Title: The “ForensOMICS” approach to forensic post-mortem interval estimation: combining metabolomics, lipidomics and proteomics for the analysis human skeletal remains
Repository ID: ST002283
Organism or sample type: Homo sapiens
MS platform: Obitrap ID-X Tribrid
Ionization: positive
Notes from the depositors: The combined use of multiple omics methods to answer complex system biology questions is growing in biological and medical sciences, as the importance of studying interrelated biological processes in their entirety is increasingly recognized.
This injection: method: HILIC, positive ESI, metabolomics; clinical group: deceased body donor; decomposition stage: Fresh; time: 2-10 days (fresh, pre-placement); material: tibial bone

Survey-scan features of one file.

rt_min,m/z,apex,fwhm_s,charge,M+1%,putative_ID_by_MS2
2.70,748.033,6.9e5,6,-,-,
2.70,252.131,4.7e5,5,-,-,
2.71,780.456,4.9e5,4,1,48,
2.72,533.339,1.7e6,4,2,47,
2.74,577.365,1.9e6,5,2,57,
2.74,555.352,1.8e6,5,2,49,
2.75,123.055,3.0e6,3,1,8,Nicotinamide; C6H6N2O [M+H]+
2.75,257.149,4.7e5,6,1,13,C12H21N2O4+
2.77,599.378,1.9e6,6,2,54,
2.77,166.086,5.9e5,4,1,10,Phenylalanine; C9H11NO2 [M+H]+
2.78,621.391,1.9e6,5,2,74,
2.81,665.417,3.3e6,4,2,55,
2.81,643.404,2.4e6,5,2,55,
2.81,227.175,1.0e6,3,1,9,C12H23N2O2+
2.82,206.138,2.9e6,4,1,8,Dexpanthenol; C9H19NO4 [M+H]+
2.82,687.429,2.4e6,4,2,79,
2.82,709.443,1.6e6,6,2,77,
2.82,479.308,9.1e5,6,3,53,
2.82,464.298,7.2e5,4,3,67,
2.83,121.039,8.2e6,4,1,6,C6H5N2O+
2.83,139.050,4.4e6,4,1,6,C6H7N2O2+
2.84,493.649,1.5e6,6,3,78,
2.84,731.456,1.4e6,7,2,75,
2.84,478.973,1.1e6,6,1,14,
2.84,710.446,5.0e5,7,-,-,
2.85,508.324,1.7e6,6,-,-,
2.85,228.133,7.8e5,6,1,13,C10H18N3O3+
2.85,284.159,5.0e5,5,-,-,C13H22N3O4+
2.88,537.675,1.9e6,5,3,86,
2.88,522.999,1.9e6,5,3,75,
2.88,775.482,1.6e6,5,2,70,
2.88,797.495,1.6e6,4,2,74,
2.88,753.469,1.4e6,6,2,81,
2.88,508.658,1.2e6,6,3,47,
2.88,238.115,4.9e5,9,1,13,
2.90,231.097,1.7e6,4,1,11,C9H15N2O5+
2.90,130.086,5.3e5,2,-,-,C6H12NO2+
2.91,552.350,2.0e6,5,3,88,
2.91,567.025,1.9e6,5,3,92,
2.91,253.079,1.6e6,4,1,12,C9H14N2NaO5+
2.91,819.508,1.4e6,5,2,79,
2.91,581.701,1.3e6,6,3,96,
2.91,841.521,1.1e6,5,2,103,
2.91,863.534,7.6e5,5,2,105,
2.94,596.376,1.1e6,6,3,84,
2.94,611.052,7.7e5,7,3,88,
2.94,885.547,5.5e5,5,2,88,
2.95,155.081,7.2e5,4,1,6,
2.96,625.727,5.3e5,7,3,113,
3.02,225.123,1.5e6,3,1,10,C11H17N2O3+
3.02,242.149,1.3e6,3,1,11,C11H20N3O3+
3.02,197.128,1.2e6,3,1,11,
3.02,483.291,9.3e5,3,1,21,
3.02,666.432,5.9e5,4,1,34,C33H65NO10P+
3.02,166.097,5.0e5,4,-,-,C8H12N3O+
3.03,145.097,7.9e6,5,1,7,
3.03,127.086,1.1e6,5,1,6,
3.03,103.086,9.0e5,5,-,-,
3.04,170.092,1.0e6,5,1,9,C7H12N3O2+
3.06,371.327,5.1e5,4,1,25,
3.10,154.097,1.2e6,4,1,8,C7H12N3O+
3.10,211.107,7.2e5,4,1,13,
3.10,325.186,6.5e5,4,1,13,C15H25N4O4+
3.11,243.133,1.5e6,5,1,14,C11H19N2O4+
3.11,136.112,1.3e6,4,1,11,C9H14N+
3.11,127.123,1.1e6,3,1,9,C7H15N2+
3.11,485.259,9.3e5,3,1,18,
3.11,270.144,7.9e5,4,1,15,C12H20N3O4+
3.11,534.310,7.5e5,4,1,25,
3.11,126.054,6.7e5,23,-,-,C6H8NO2+
3.11,171.076,6.5e5,4,-,-,C7H11N2O3+
3.11,578.336,5.0e5,4,1,28,
3.11,153.065,4.9e5,5,-,-,C7H9N2O2+
3.14,181.058,6.9e5,5,1,6,C6H10N2NaO3+
3.15,159.076,6.2e6,4,1,6,C6H11N2O3+
3.15,115.086,6.4e5,4,1,6,
3.15,490.285,5.7e5,6,1,23,
3.17,446.259,9.6e5,5,1,18,
3.20,402.233,1.9e6,3,1,17,
3.23,358.207,9.3e5,6,1,14,
3.24,126.054,9.9e5,7,-,-,C6H8NO2+
3.26,228.134,9.9e5,4,1,13,C10H18N3O3+
3.26,211.107,9.0e5,5,1,10,C10H15N2O3+
3.26,129.065,4.9e5,4,-,-,C5H9N2O2+
3.27,236.100,4.6e6,5,1,9,
3.27,197.091,2.9e6,5,1,11,C9H13N2O3+
3.27,214.118,2.0e6,5,1,8,C9H16N3O3+
3.27,169.097,1.6e6,5,1,8,C8H13N2O2+
3.27,126.055,1.3e6,5,1,6,
3.27,250.115,1.3e6,5,1,11,
3.27,449.211,6.2e5,3,1,18,
3.30,297.153,6.1e5,5,1,16,
3.30,314.180,5.6e5,5,1,15,
3.31,319.135,7.4e5,5,1,14,
3.32,275.109,6.8e5,7,1,10,
3.34,190.097,5.5e5,5,1,12,C10H12N3O+
3.34,253.127,4.7e5,6,-,-,
3.35,156.113,1.2e6,4,1,7,C7H14N3O+
3.35,343.295,1.1e6,6,-,-,Lauramidopropyl betaine; C19H39N2O3 [M]+
3.36,188.127,1.5e6,5,1,7,
3.36,146.117,8.6e5,6,-,-,C7H16NO2+
3.39,231.083,6.8e5,5,1,13,
3.42,228.133,8.2e5,5,-,-,
3.43,250.115,6.8e5,5,1,11,
3.43,115.086,6.2e5,4,1,5,C5H11N2O+
3.43,213.123,5.3e5,10,1,14,C10H17N2O3+
3.46,118.122,5.7e5,4,-,-,
3.47,210.084,6.3e5,5,1,9,
3.48,139.050,1.7e6,5,1,6,Urocanic acid; C6H6N2O2 [M+H]+
3.52,116.118,1.3e6,3,1,5,C5H14N3+
3.52,432.279,5.6e5,16,1,24,
3.52,388.254,5.6e5,9,-,-,
3.52,282.144,5.5e5,5,1,12,C13H20N3O4+
3.57,256.128,8.0e5,7,1,11,C11H18N3O4+
3.59,171.076,9.0e5,5,1,9,C7H11N2O3+
3.60,174.123,1.3e6,3,1,6,C7H16N3O2+
3.60,246.169,6.9e5,6,-,-,
3.65,321.152,4.5e5,7,1,15,
3.71,116.070,7.1e5,5,1,5,C5H10NO2+
3.74,174.123,7.4e6,5,1,7,C7H16N3O2+
3.83,184.107,5.6e5,6,1,9,C8H14N3O2+
3.85,293.242,1.5e6,4,1,13,Edetol; C14H32N2O4 [M+H]+
3.85,747.532,6.5e5,19,-,-,
3.86,142.097,8.8e5,5,1,6,C6H12N3O+
3.86,142.122,5.6e5,5,-,-,C8H16NO+
3.89,704.007,6.4e5,16,-,-,
3.90,392.190,1.2e6,6,1,16,
3.90,113.107,9.9e5,5,1,7,C6H13N2+
3.90,226.118,6.1e5,10,1,11,C10H16N3O3+
3.90,370.208,5.7e5,9,1,17,
3.90,623.451,5.4e5,16,-,-,
3.90,711.503,4.7e5,9,-,-,
3.90,209.091,4.5e5,5,-,-,C10H13N2O3+
3.93,172.107,6.3e5,5,1,9,C7H14N3O2+
3.94,222.084,1.3e6,5,1,8,
3.94,421.169,8.5e5,5,1,20,
3.94,399.187,6.0e5,5,1,15,
3.94,251.099,4.6e5,8,1,12,
3.95,496.339,9.0e5,5,1,29,C24H51NO7P+
3.95,327.165,7.2e5,6,1,16,
3.95,366.174,5.5e5,6,1,14,
3.95,116.070,4.6e5,6,-,-,C5H9NO2 [M+H]+
3.97,181.058,7.4e5,4,-,-,
3.98,159.076,5.9e6,5,1,7,
3.98,113.070,1.0e6,5,1,6,
3.99,185.139,5.3e5,5,1,10,C8H17N4O+
4.01,524.370,1.2e6,6,1,29,LPC 18:0; C26H54NO7P [M+H]+
4.03,102.102,1.2e7,5,1,6,
4.06,130.086,5.2e6,5,1,7,C6H12NO2+
4.10,160.107,1.4e8,5,1,6,C6H14N3O2+
4.10,101.059,2.0e6,5,1,6,
4.10,161.104,1.5e6,5,1,7,
4.10,153.063,5.6e5,5,-,-,C5H10N2NaO2+
4.11,114.054,7.4e5,5,1,7,C5H8NO2+
4.11,118.086,6.0e5,5,-,-,
4.12,522.354,1.3e6,5,1,33,LPC 18:1; C26H52NO7P [M+H]+
4.12,637.466,1.1e6,7,-,-,
4.12,726.020,8.0e5,7,1,16,
4.12,128.081,6.8e5,6,1,9,C5H10N3O+
4.12,126.054,5.6e5,16,1,8,C6H8NO2+
4.14,232.153,1.8e6,5,1,12,C11H22NO4+
4.15,270.144,1.4e6,5,1,12,C12H20N3O4+
4.15,292.126,6.9e5,8,1,12,C12H19N3NaO4+
4.19,140.081,3.9e6,5,1,6,
4.19,133.031,4.5e5,5,1,5,C5H9O2S+
4.21,143.081,4.5e5,5,-,-,C6H11N2O2+
4.24,196.069,1.5e6,8,1,7,
4.24,124.086,1.1e6,5,-,-,C6H10N3+
4.35,496.338,3.2e6,7,1,27,LPC 16:0; C24H50NO7P [M+H]+
4.44,459.084,2.4e6,5,1,15,
4.44,222.084,1.5e6,6,1,9,
4.44,523.045,1.2e6,5,1,17,
4.44,418.058,8.4e5,8,-,-,
4.44,238.043,7.0e5,8,-,-,
4.44,200.102,6.3e5,8,1,7,C8H14N3O3+
4.44,343.031,5.5e5,5,1,8,
4.44,279.069,5.0e5,5,1,10,
4.46,183.076,4.5e5,8,1,13,C8H11N2O3+
4.47,296.043,1.5e6,8,1,12,
4.51,293.121,1.0e6,6,1,8,
4.51,254.113,7.5e5,6,1,15,C11H16N3O4+
4.51,271.139,7.4e5,5,1,13,C11H19N4O4+
4.51,126.054,5.4e5,30,-,-,C6H8NO2+
4.51,342.213,5.0e5,3,1,12,
4.63,144.113,4.7e5,5,-,-,C6H14N3O+
4.64,615.453,9.7e5,33,-,-,
4.64,681.994,7.7e5,14,2,45,
4.64,704.007,7.7e5,20,-,-,
4.64,689.490,5.3e5,3,-,-,
4.64,791.557,4.8e5,11,-,-,
4.64,557.411,4.5e5,17,-,-,
4.69,127.097,3.7e6,5,1,5,C5H11N4+
4.70,238.079,2.3e6,5,1,8,
4.71,199.071,5.0e5,5,1,11,C8H11N2O4+
4.71,355.160,4.9e5,5,1,12,
4.72,216.097,7.0e5,5,-,-,C8H14N3O4+
4.72,113.090,4.4e5,5,-,-,
4.74,293.121,1.3e6,7,-,-,
4.79,112.086,1.2e7,8,1,5,C5H10N3+
4.79,130.158,1.4e6,79,-,-,
4.79,254.113,1.0e6,6,1,21,C11H16N3O4+
4.79,130.097,5.7e5,3,-,-,
4.79,271.139,5.2e5,6,1,8,C11H19N4O4+
4.84,136.061,4.0e6,6,1,6,
4.85,329.181,1.8e6,6,1,14,C14H25N4O5+
4.87,128.081,7.4e6,5,1,5,C5H10N3O+
4.91,158.153,7.6e5,6,-,-,
4.92,267.105,6.1e5,6,1,10,
4.95,218.138,6.0e5,6,1,9,
5.04,270.144,4.4e5,8,1,13,C12H20N3O4+
5.09,492.244,2.3e6,6,1,25,
5.10,114.066,1.5e6,3,-,-,C4H8N3O+
5.11,159.027,2.1e6,6,1,5,
5.12,137.045,2.0e7,6,1,6,
5.18,114.066,2.4e7,7,1,0,C4H8N3O+
5.19,227.124,1.1e6,6,1,10,C8H15N6O2+
5.20,115.069,1.1e6,7,1,6,
5.22,271.139,4.5e5,7,1,10,C11H19N4O4+
5.25,114.066,1.6e7,3,-,-,C4H8N3O+
5.25,160.133,5.5e5,6,1,11,C8H18NO2+
5.25,293.121,5.4e5,8,1,14,
5.33,659.981,8.3e5,15,-,-,
5.33,432.279,6.6e5,12,1,22,
5.33,748.033,5.9e5,16,-,-,
5.33,476.305,5.3e5,16,-,-,
5.33,549.916,4.8e5,10,-,-,
5.39,104.109,6.4e5,2,-,-,
5.48,104.106,1.4e8,7,1,0,C5H14NO [M]+
5.48,105.110,8.3e6,7,1,3,
5.48,601.939,5.2e5,2,2,44,
5.48,770.548,5.0e5,3,-,-,
5.48,173.460,4.6e5,2,-,-,
5.52,173.461,9.2e5,2,-,-,
5.54,126.054,5.2e5,53,-,-,C6H8NO2+
5.56,104.107,3.0e7,3,-,-,C5H14NO [M]+
5.59,105.110,1.3e6,2,-,-,
5.62,104.107,9.9e6,4,-,-,
5.72,156.076,8.3e5,6,1,7,C6H10N3O2+
5.74,659.479,1.4e6,3,2,71,
5.74,637.466,1.4e6,3,2,75,
5.74,615.453,1.3e6,3,2,72,
5.74,681.492,1.3e6,5,2,78,
5.74,703.505,1.3e6,3,2,79,
5.74,593.440,1.2e6,3,2,75,
5.74,747.531,1.2e6,2,2,80,
5.74,725.519,9.2e5,23,2,112,
5.74,571.427,9.0e5,16,2,69,
5.74,368.192,8.6e5,5,1,18,
5.74,623.450,7.7e5,3,2,58,
5.74,667.477,7.6e5,5,2,57,
5.74,601.438,7.5e5,3,1,22,
5.74,390.174,7.3e5,4,1,17,
5.74,769.544,7.3e5,12,2,106,
5.74,645.464,7.3e5,3,2,96,
5.74,432.279,7.1e5,3,1,16,
5.74,137.045,6.9e5,5,-,-,
5.74,549.414,6.8e5,17,2,73,
5.74,711.503,6.6e5,3,2,75,
5.74,689.490,6.6e5,3,2,99,
5.74,579.424,6.3e5,3,2,72,
5.74,476.305,6.2e5,3,1,22,
5.74,733.516,6.1e5,2,2,67,
5.74,527.401,5.8e5,14,1,24,
5.74,388.254,5.8e5,22,-,-,
5.74,557.411,5.5e5,5,2,62,
5.74,791.558,5.2e5,9,2,95,
5.74,194.128,5.1e5,6,1,9,C10H16N3O+
5.74,520.331,5.1e5,3,1,27,
5.74,813.570,5.0e5,3,2,104,
5.78,231.144,6.9e5,6,1,12,C9H19N4O3+
5.81,146.081,1.0e6,6,1,7,C6H12NO3+
5.89,335.131,1.2e6,7,1,13,C13H20N4NaO5+
5.89,313.150,1.1e6,6,1,16,C13H21N4O5+
6.04,112.086,4.9e5,4,-,-,
6.15,278.110,5.1e5,12,-,-,
6.16,112.086,2.9e6,8,1,5,
6.16,130.097,1.5e7,8,1,0,C5H12N3O+
6.16,131.100,8.8e5,8,1,5,
6.16,151.086,7.9e5,8,1,10,C8H11N2O+
6.16,256.128,6.4e5,10,1,12,C11H18N3O4+
6.17,112.087,2.4e6,3,1,7,
6.17,126.054,4.6e5,60,-,-,C6H8NO2+
6.27,217.129,2.2e6,6,1,9,
6.28,204.122,2.7e6,7,1,9,Acetylcarnitine; C9H17NO4 [M+H]+
6.34,130.159,1.6e6,79,1,8,
6.53,493.228,7.6e5,6,1,24,
6.63,146.117,8.7e5,6,1,9,C7H16NO2+
6.66,238.079,2.0e6,6,1,7,
6.66,216.097,1.4e6,6,1,9,C8H14N3O4+
6.66,199.071,9.0e5,6,1,9,C8H11N2O4+
6.66,314.181,4.6e5,5,1,13,C13H24N5O4+
6.78,137.070,6.0e6,5,1,8,C7H9N2O+
6.78,549.265,1.6e6,5,1,30,C25H37N6O8+
6.78,114.066,5.4e5,5,-,-,C4H8N3O+
6.79,712.328,8.6e5,4,1,42,
6.81,151.086,5.6e5,4,1,10,C8H11N2O+
6.83,493.228,2.1e6,5,1,27,
6.86,154.108,2.6e6,5,1,6,C6H12N5+
7.00,112.050,1.1e6,5,1,6,Cytosine; C4H5N3O [M+H]+
7.08,330.165,5.9e5,5,1,13,C14H24N3O6+
7.15,410.787,4.9e5,3,-,-,
7.15,570.711,4.9e5,3,1,14,
7.16,494.810,3.5e6,3,1,16,
7.16,471.794,1.9e6,3,1,12,
7.16,453.784,9.4e5,3,1,12,
7.16,492.815,6.3e5,3,1,19,
7.16,470.810,6.1e5,3,-,-,
7.17,130.159,8.4e5,25,-,-,
7.20,173.139,8.7e5,5,1,6,C7H17N4O+
7.20,303.883,5.7e5,18,-,-,
7.30,137.070,2.3e6,4,1,9,1-Methylnicotinamide; C7H9N2O [M]+
7.30,118.097,1.6e6,5,1,5,C4H12N3O+
7.34,116.081,2.0e6,5,1,5,C4H10N3O+
7.35,550.249,6.0e5,5,1,33,C25H36N5O9+
7.38,130.158,7.7e5,8,-,-,
7.39,115.086,6.2e5,4,-,-,C5H11N2O+
7.39,141.076,4.5e5,4,-,-,
7.40,329.148,7.9e5,4,1,18,
7.44,129.102,1.2e6,4,1,6,C6H13N2O+
7.44,130.159,8.6e5,26,-,-,
7.49,146.092,1.1e6,5,1,5,4-guanidinobutanoic acid; C5H11N3O2 [M+H]+
7.50,159.123,1.7e6,6,1,5,C6H15N4O+
7.52,215.138,5.5e5,5,1,9,
7.63,152.056,5.9e5,5,-,-,guanine; C5H5N5O [M+H]+
7.65,115.086,1.4e6,3,1,6,
7.70,313.149,2.9e6,5,1,15,C13H21N4O5+
7.70,384.187,2.2e6,4,1,15,
7.70,185.128,1.4e6,5,1,12,C9H17N2O2+
7.70,406.169,1.2e6,5,1,19,
7.70,371.203,1.1e6,4,1,18,
7.70,335.131,1.1e6,5,1,10,C13H20N4NaO5+
7.70,358.207,8.9e5,5,1,15,
7.70,256.176,6.0e5,4,1,14,C11H22N5O2+
7.70,429.244,5.7e5,4,1,21,
7.73,550.249,1.1e6,5,1,27,C25H36N5O9+
7.76,210.123,7.7e5,4,1,13,C10H16N3O2+
7.77,297.191,4.7e5,5,1,12,C14H25N4O3+
7.81,199.155,4.4e5,3,1,11,C9H19N4O+
7.89,313.149,4.5e5,4,1,17,C13H21N4O5+
7.95,150.112,9.2e5,4,1,7,
7.95,338.049,5.9e5,4,-,-,
7.95,713.064,5.4e5,5,1,17,
7.95,711.067,4.7e5,4,1,15,
7.97,159.123,4.3e6,4,1,6,C6H15N4O+
8.05,140.081,6.3e5,4,1,5,C6H10N3O+
8.05,123.055,5.0e5,4,1,8,C6H7N2O+
8.07,132.102,1.9e6,2,-,-,
8.10,132.101,2.2e6,6,1,7,
8.10,166.086,1.9e6,8,1,10,C9H12NO2+
8.10,120.080,1.0e6,4,1,9,C8H10N+
8.10,241.997,8.3e5,6,1,10,
8.10,122.924,5.7e5,3,-,-,
8.11,254.160,5.3e5,4,1,11,
8.12,145.108,7.2e6,4,1,6,
8.12,290.846,1.3e6,5,1,4,
8.12,128.081,8.8e5,4,1,4,C5H10N3O+
8.12,206.885,7.8e5,5,-,-,
8.12,542.730,6.6e5,4,1,5,
8.13,458.769,4.5e5,4,1,6,
8.20,242.149,1.3e6,4,1,12,
8.20,280.105,7.5e5,4,1,13,
8.31,186.123,1.5e6,4,1,9,C8H16N3O2+
8.37,132.101,1.2e6,5,1,9,
8.38,144.101,7.9e5,5,1,7,
8.40,132.101,1.1e6,3,1,9,
8.41,118.086,1.4e7,2,1,0,
8.41,441.208,9.3e5,3,1,20,
8.41,463.190,7.3e5,3,1,18,
8.41,271.175,6.2e5,3,1,11,C12H23N4O3+
8.41,130.158,5.7e5,7,-,-,
8.42,119.089,7.3e5,4,1,7,
8.43,118.086,9.9e6,3,1,1,
8.51,200.139,7.2e5,3,1,12,
8.62,229.154,6.1e5,17,-,-,
8.63,162.112,1.9e7,6,1,7,C7H16NO3+
8.72,113.107,6.4e5,4,1,6,
8.90,299.182,5.9e5,6,1,13,C12H23N6O3+
8.95,216.145,1.7e6,4,1,9,
8.95,309.152,7.1e5,4,1,14,
8.96,158.964,2.8e6,5,1,2,
8.97,226.951,1.1e7,5,1,4,
8.97,430.913,4.6e6,6,1,8,
8.97,362.926,3.2e6,6,1,6,
8.97,498.900,3.2e6,6,1,7,
8.97,566.887,2.9e6,6,1,9,
8.97,634.874,2.5e6,6,1,10,
8.97,702.861,2.2e6,6,1,12,
8.97,838.835,2.1e6,6,1,14,
8.97,770.848,2.0e6,6,1,13,
8.97,906.822,1.6e6,6,1,15,
8.97,872.829,8.1e5,5,1,11,
8.97,294.938,5.9e5,6,1,5,
8.98,974.810,1.5e6,6,1,14,
8.98,940.816,8.6e5,5,1,12,
8.98,804.842,6.6e5,6,1,13,
8.99,350.179,7.9e5,3,1,14,
8.99,253.126,5.2e5,3,-,-,
9.05,118.086,5.1e5,9,-,-,
9.12,133.133,5.9e5,3,1,8,C6H17N2O+
9.14,202.129,2.0e6,5,1,7,C7H16N5O2+
